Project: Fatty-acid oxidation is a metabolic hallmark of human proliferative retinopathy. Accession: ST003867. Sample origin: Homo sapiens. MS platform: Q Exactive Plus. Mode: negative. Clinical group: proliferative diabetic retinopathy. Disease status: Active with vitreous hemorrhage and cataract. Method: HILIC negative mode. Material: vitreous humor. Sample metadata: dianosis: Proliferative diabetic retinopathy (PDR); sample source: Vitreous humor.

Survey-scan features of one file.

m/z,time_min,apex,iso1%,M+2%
306.149,2.95,1.5e5,-,-
317.021,2.96,2.2e5,-,-
467.011,2.96,1.4e5,-,-
149.047,2.96,1.4e5,-,-
385.008,2.97,2.1e5,-,-
144.024,2.97,1.8e5,-,-
476.056,2.98,1.4e5,-,-
141.006,2.98,5.3e5,-,-
127.051,2.98,4.3e5,-,-
312.050,2.98,2.4e5,-,-
303.005,2.98,2.2e5,-,-
399.024,2.98,1.7e5,-,-
150.040,2.98,1.4e5,-,-
230.047,2.99,1.8e6,9,4
394.053,2.99,2.3e5,-,-
309.171,2.99,1.7e5,-,-
617.350,3.00,2.2e5,-,-
99.006,3.01,1.9e6,-,-
212.066,3.01,3.4e5,-,-
143.991,3.01,2.1e5,-,-
181.072,3.01,1.4e5,-,-
230.997,3.02,5.5e5,-,-
141.001,3.02,3.3e5,-,-
339.050,3.02,1.7e5,-,-
83.011,3.02,1.4e5,-,-
239.129,3.02,2.3e5,-,-
171.027,3.02,1.8e5,-,-
204.981,3.03,3.0e5,-,-
691.388,3.03,1.5e5,34,-
98.949,3.03,2.5e5,-,-
266.067,3.04,2.0e5,-,-
141.069,3.04,3.2e5,-,-
141.033,3.04,2.2e5,-,-
140.996,3.04,1.5e5,-,-
122.022,3.05,2.9e5,-,-
206.997,3.05,3.5e5,-,-
82.003,3.05,2.1e5,-,-
485.025,3.05,1.6e5,-,-
112.986,3.06,4.1e5,-,-
286.105,3.06,1.9e5,-,-
142.012,3.06,1.6e5,-,-
410.081,3.06,5.7e5,-,-
147.045,3.06,3.7e5,-,-
223.008,3.06,2.2e5,-,-
328.078,3.06,6.8e5,-,-
492.084,3.06,4.5e5,-,-
261.015,3.07,6.9e5,-,-
213.023,3.07,8.4e5,9,-
173.093,3.07,4.6e5,-,-
305.042,3.07,3.1e5,-,-
292.011,3.07,1.8e5,-,-
413.004,3.07,1.7e5,-,-
182.082,3.08,9.8e5,-,-
247.078,3.08,4.6e5,-,-
331.000,3.08,1.9e5,-,-
117.001,3.08,1.5e5,-,-
255.096,3.08,2.2e5,-,-
267.091,3.08,1.8e5,-,-
281.249,3.09,2.1e5,-,-
399.024,3.09,1.9e5,-,-
283.264,3.09,1.8e6,24,-
107.050,3.09,6.5e5,-,-
574.089,3.09,2.7e5,-,-
605.041,3.09,2.4e5,-,-
188.007,3.10,4.3e5,-,-
592.029,3.10,1.8e5,-,-
199.007,3.10,3.4e5,-,-
269.010,3.10,6.7e5,-,-
365.268,3.11,4.2e5,-,-
212.055,3.11,1.6e5,-,-
277.028,3.12,1.3e6,-,-
580.060,3.12,5.1e5,-,-
256.236,3.12,4.3e5,-,-
130.051,3.12,3.9e5,-,-
223.009,3.12,2.5e5,-,-
135.031,3.12,2.0e5,-,-
214.079,3.12,1.7e5,-,-
416.053,3.12,1.1e6,-,-
199.070,3.12,1.8e5,-,-
93.034,3.13,3.1e5,-,-
138.023,3.13,3.0e5,-,-
305.037,3.13,1.7e5,-,-
417.057,3.14,2.0e5,-,-
334.050,3.14,1.2e6,10,-
252.047,3.14,8.8e5,-,-
142.022,3.14,5.9e5,-,-
224.057,3.14,3.5e5,-,-
236.093,3.14,3.3e5,-,-
161.046,3.14,2.2e5,-,-
434.300,3.14,1.6e5,-,-
79.957,3.14,1.5e5,-,-
498.056,3.15,7.1e5,-,-
337.236,3.15,4.0e5,-,-
264.016,3.15,2.2e5,-,-
662.064,3.15,3.0e5,-,-
257.176,3.15,1.9e5,-,-
485.024,3.15,1.8e5,-,-
192.981,3.16,4.7e5,-,-
177.047,3.16,2.4e5,-,-
306.018,3.16,1.4e5,-,-
